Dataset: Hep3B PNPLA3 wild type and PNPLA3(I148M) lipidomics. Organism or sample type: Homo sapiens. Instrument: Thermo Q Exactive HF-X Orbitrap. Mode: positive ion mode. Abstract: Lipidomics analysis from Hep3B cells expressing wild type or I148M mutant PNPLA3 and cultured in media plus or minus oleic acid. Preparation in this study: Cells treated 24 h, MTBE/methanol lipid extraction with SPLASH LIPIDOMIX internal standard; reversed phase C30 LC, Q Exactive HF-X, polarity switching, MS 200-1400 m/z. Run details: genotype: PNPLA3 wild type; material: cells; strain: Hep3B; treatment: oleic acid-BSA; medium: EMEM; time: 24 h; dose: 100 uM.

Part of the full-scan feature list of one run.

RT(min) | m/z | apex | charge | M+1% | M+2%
11.29 | 758.6335 | 6.4e6 | - | - | -
11.29 | 1603.0783 | 3.9e6 | 1 | 115 | 42
11.29 | 506.4933 | 2.1e6 | - | - | -
11.31 | 758.4649 | 3.4e6 | 2 | 52 | -
11.31 | 1630.0928 | 1.5e6 | - | - | -
11.32 | 1456.0365 | 5.1e6 | 1 | 93 | 46
11.32 | 1574.1162 | 4.1e6 | - | - | -
11.32 | 1503.0438 | 1.8e6 | - | - | -
11.32 | 758.1995 | 1.5e6 | - | - | -
11.34 | 758.4415 | 2.7e6 | - | - | -
11.34 | 1602.0745 | 1.9e6 | - | - | -
11.35 | 788.5167 | 4.6e6 | 1 | 59 | -
11.35 | 1528.0570 | 3.5e6 | 1 | 115 | 55
11.35 | 1519.1408 | 2.8e6 | - | - | -
11.35 | 932.6144 | 9.0e5 | - | - | -
11.37 | 1627.0795 | 2.9e6 | 1 | 108 | -
11.37 | 759.6353 | 2.4e6 | - | - | -
11.37 | 302.7934 | 1.6e6 | - | - | -
11.38 | 551.5032 | 5.3e6 | 1 | 53 | -
11.38 | 1645.1262 | 4.3e6 | 1 | 99 | 66
11.38 | 1619.1093 | 2.0e6 | - | - | -
11.39 | 1575.1191 | 2.7e6 | - | - | -
11.41 | 1791.1487 | 3.7e6 | 1 | 124 | 71
11.41 | 341.3047 | 2.4e6 | - | - | -
11.41 | 860.6146 | 1.4e6 | - | - | -
11.42 | 909.5461 | 3.2e6 | 1 | 65 | -
11.42 | 778.5377 | 2.6e6 | 1 | 60 | -
11.44 | 1515.0623 | 6.0e6 | - | - | -
11.44 | 760.3729 | 2.2e6 | - | - | -
11.44 | 908.6039 | 1.3e6 | - | - | -
11.44 | 1672.1461 | 1.2e6 | - | - | -
11.45 | 772.7775 | 2.4e6 | - | - | -
11.45 | 758.6966 | 2.0e6 | - | - | -
11.45 | 1592.1588 | 1.3e6 | - | - | -
11.45 | 773.7925 | 8.9e5 | - | - | -
11.47 | 1558.0865 | 3.9e6 | 1 | 73 | 45
11.47 | 752.5002 | 3.4e6 | - | - | -
11.47 | 764.7120 | 3.3e6 | - | - | -
11.47 | 1554.0701 | 3.1e6 | 1 | 105 | -
11.47 | 753.4931 | 1.6e6 | - | - | -
11.47 | 313.2733 | 1.2e6 | - | - | -
11.48 | 930.6059 | 5.8e6 | 1 | 60 | -
11.48 | 913.5787 | 1.7e6 | - | - | -
11.48 | 802.6067 | 1.6e6 | - | - | -
11.50 | 653.5495 | 4.5e6 | 1 | 38 | -
11.50 | 723.5104 | 3.3e6 | 1 | 55 | -
11.50 | 758.1848 | 1.4e6 | - | - | -
11.50 | 736.5094 | 1.3e6 | - | - | -
11.50 | 1449.0717 | 1.0e6 | - | - | -
11.51 | 651.5349 | 4.2e6 | 1 | 41 | -
11.51 | 1508.0844 | 4.0e6 | 1 | 55 | -
11.51 | 1568.1629 | 3.8e6 | - | - | -
11.51 | 784.6508 | 3.1e6 | - | - | -
11.51 | 1570.1702 | 1.9e6 | - | - | -
11.51 | 810.5266 | 1.0e6 | - | - | -
11.51 | 607.3908 | 7.4e5 | - | - | -
11.53 | 1576.1304 | 2.2e6 | 1 | 77 | 45
11.53 | 771.5138 | 1.8e6 | - | - | -
11.53 | 1546.0991 | 1.3e6 | 1 | 80 | -
11.53 | 784.1862 | 9.5e5 | - | - | -
11.54 | 1503.1103 | 1.4e6 | - | - | -
11.55 | 1474.0852 | 3.8e6 | 1 | 76 | -
11.55 | 731.6052 | 2.6e6 | - | - | -
11.55 | 282.2789 | 2.1e6 | - | - | -
11.55 | 822.5398 | 1.6e6 | - | - | -
11.55 | 779.1911 | 1.6e6 | - | - | -
11.55 | 792.0627 | 1.4e6 | - | - | -
11.55 | 657.5924 | 7.0e5 | - | - | -
11.57 | 770.5700 | 6.1e6 | 1 | 49 | -
11.57 | 1569.1684 | 3.3e6 | - | - | -
11.57 | 791.0458 | 3.0e6 | - | - | -
11.57 | 778.2001 | 2.9e6 | - | - | -
11.57 | 1458.0545 | 2.3e6 | 1 | 98 | -
11.57 | 738.5053 | 2.2e6 | 1 | 70 | -
11.57 | 538.5188 | 1.3e6 | - | - | -
11.57 | 1572.1078 | 1.1e6 | - | - | -
11.58 | 817.5922 | 1.3e6 | - | - | -
11.58 | 828.6228 | 1.1e6 | - | - | -
11.60 | 880.5901 | 2.9e6 | 1 | 52 | -
11.60 | 863.5625 | 1.0e6 | - | - | -
11.61 | 1501.1022 | 4.9e6 | 1 | 51 | -
11.61 | 1596.1168 | 1.3e6 | 1 | 67 | -
11.61 | 1559.1224 | 1.3e6 | 1 | 87 | -
11.61 | 1587.0826 | 1.1e6 | - | - | -
11.61 | 1531.0736 | 1.1e6 | - | - | -
11.61 | 1464.0985 | 9.6e5 | - | - | -
11.61 | 665.5984 | 6.4e5 | - | - | -
11.63 | 775.5477 | 6.9e6 | 1 | 58 | 20
11.63 | 1527.1190 | 4.5e6 | 1 | 39 | 19
11.63 | 834.5280 | 2.4e6 | - | - | -
11.63 | 797.5294 | 1.9e6 | 1 | 66 | -
11.63 | 214.4310 | 1.9e6 | - | - | -
11.63 | 1476.0910 | 1.7e6 | - | - | -
11.63 | 738.3830 | 1.3e6 | - | - | -
11.63 | 615.4860 | 6.8e5 | - | - | -
11.64 | 1554.0723 | 7.0e6 | 1 | 72 | 51
11.64 | 764.5236 | 5.8e6 | - | - | -
11.64 | 846.5998 | 1.8e6 | - | - | -
11.64 | 748.4892 | 1.8e6 | - | - | -
11.64 | 736.6576 | 1.6e6 | - | - | -
11.64 | 656.5245 | 1.6e6 | - | - | -
11.64 | 1504.0547 | 1.4e6 | - | - | -
11.64 | 564.5347 | 1.4e6 | - | - | -
11.64 | 1624.0771 | 1.4e6 | 1 | 100 | 78
11.64 | 1578.0717 | 1.4e6 | 1 | 87 | -
11.64 | 790.5794 | 1.3e6 | - | - | -
11.64 | 1517.0642 | 1.3e6 | - | - | -
11.64 | 1506.0565 | 1.1e6 | - | - | -
11.64 | 1519.0775 | 1.1e6 | 1 | 77 | -
11.64 | 726.7934 | 9.1e5 | - | - | -
11.64 | 737.6503 | 7.5e5 | - | - | -
11.66 | 1484.0683 | 7.6e6 | 1 | 88 | 43
11.66 | 584.4728 | 1.0e6 | - | - | -
11.67 | 1462.0818 | 1.7e6 | - | - | -
11.68 | 820.5847 | 6.6e6 | 1 | 55 | -
11.68 | 765.5234 | 2.7e6 | - | - | -
11.68 | 1580.0846 | 1.8e6 | 1 | 81 | -
11.68 | 835.5308 | 1.4e6 | - | - | -
11.68 | 847.6021 | 1.0e6 | - | - | -
11.70 | 653.5500 | 2.1e6 | 1 | 45 | -
11.70 | 770.5090 | 9.1e5 | - | - | -
11.70 | 757.5537 | 7.8e5 | - | - | -
11.70 | 860.5405 | 7.6e5 | - | - | -
11.72 | 796.5244 | 1.4e6 | - | - | -
11.72 | 864.5710 | 1.3e6 | - | - | -
11.73 | 728.5231 | 2.6e6 | 1 | 54 | -
11.73 | 1496.1482 | 1.7e6 | 1 | 58 | -
11.73 | 540.4469 | 9.3e5 | - | - | -
11.73 | 672.5242 | 6.5e5 | - | - | -
11.74 | 816.5759 | 4.1e6 | 1 | 59 | -
11.74 | 690.5426 | 1.9e6 | - | - | -
11.74 | 718.6455 | 7.7e5 | - | - | -
11.74 | 726.2394 | 6.3e5 | - | - | -
11.76 | 774.5431 | 6.9e6 | - | - | -
11.76 | 797.6504 | 1.2e6 | - | - | -
11.76 | 1567.1514 | 1.0e6 | - | - | -
11.76 | 799.5491 | 9.7e5 | - | - | -
11.76 | 714.9338 | 8.0e5 | - | - | -
11.77 | 804.5531 | 5.2e6 | 1 | 57 | -
11.77 | 1485.1596 | 2.0e6 | 1 | 85 | 40
11.77 | 1565.1421 | 1.3e6 | - | - | -
11.77 | 892.5895 | 1.2e6 | - | - | -
11.77 | 861.6207 | 1.1e6 | - | - | -
11.77 | 1478.1141 | 1.0e6 | 1 | 96 | -
11.77 | 1592.1640 | 9.1e5 | 1 | 80 | -
11.79 | 759.6987 | 3.9e6 | - | - | -
11.79 | 751.5997 | 2.3e6 | - | - | -
11.79 | 1473.1591 | 1.9e6 | 1 | 95 | -
11.79 | 753.9884 | 1.3e6 | - | - | -
11.80 | 1506.2215 | 6.8e6 | 1 | 85 | 39
11.80 | 1511.1763 | 2.7e6 | 1 | 114 | -
11.80 | 760.7134 | 1.7e6 | - | - | -
11.80 | 615.5345 | 1.5e6 | - | - | -
11.80 | 753.2359 | 1.5e6 | - | - | -
11.80 | 691.5470 | 8.5e5 | - | - | -
11.80 | 843.5821 | 7.8e5 | - | - | -
11.82 | 753.5330 | 5.4e6 | - | - | -
11.82 | 1532.1548 | 1.7e6 | 1 | 70 | -
11.83 | 1499.1757 | 5.2e6 | 1 | 91 | 32
11.83 | 1537.1934 | 4.8e6 | 1 | 89 | 53
11.83 | 1504.1316 | 2.0e6 | - | - | -
11.83 | 1566.1488 | 1.5e6 | - | - | -
11.83 | 1469.1262 | 9.9e5 | - | - | -
11.83 | 313.2737 | 8.6e5 | - | - | -
11.83 | 1554.1481 | 8.1e5 | 1 | 90 | -
11.83 | 666.6592 | 7.2e5 | - | - | -
11.83 | 564.5337 | 6.9e5 | - | - | -
11.85 | 791.5711 | 2.6e6 | - | - | -
11.85 | 860.6165 | 2.2e6 | - | - | -
11.85 | 750.5809 | 1.4e6 | - | - | -
11.85 | 753.7392 | 1.2e6 | - | - | -
11.85 | 1561.1889 | 1.2e6 | 1 | 95 | 105
11.85 | 538.5185 | 8.1e5 | - | - | -
11.85 | 678.5068 | 6.6e5 | - | - | -
11.85 | 512.4154 | 6.1e5 | - | - | -
11.86 | 1492.1306 | 1.3e6 | 1 | 99 | 74
11.87 | 1052.7091 | 4.3e6 | 1 | 57 | 25
11.87 | 1530.1507 | 2.9e6 | - | - | -
11.87 | 784.6503 | 2.4e6 | - | - | -
11.87 | 1505.1351 | 1.3e6 | - | - | -
11.87 | 831.5704 | 1.3e6 | - | - | -
11.87 | 741.6315 | 9.3e5 | - | - | -
11.89 | 753.6765 | 4.6e6 | - | - | -
11.89 | 740.6404 | 1.8e6 | - | - | -
11.89 | 520.5084 | 1.0e6 | - | - | -
11.90 | 1495.1447 | 2.2e6 | - | - | -
11.90 | 784.6698 | 2.1e6 | - | - | -
11.90 | 342.3084 | 1.0e6 | - | - | -
11.90 | 856.5812 | 6.7e5 | - | - | -
11.92 | 818.6052 | 2.6e6 | 1 | 63 | -
11.92 | 830.5666 | 2.3e6 | - | - | -
11.92 | 570.5470 | 2.1e6 | - | - | -
11.92 | 1556.1633 | 1.5e6 | 1 | 100 | 54
11.92 | 1488.1000 | 1.4e6 | - | - | -
11.92 | 1518.1432 | 1.4e6 | - | - | -
11.92 | 1497.1527 | 9.9e5 | - | - | -
11.92 | 741.5261 | 7.5e5 | - | - | -
11.93 | 1531.1512 | 2.5e6 | - | - | -
11.93 | 743.6051 | 2.1e6 | 1 | 59 | -
11.93 | 1552.1280 | 1.9e6 | - | - | -
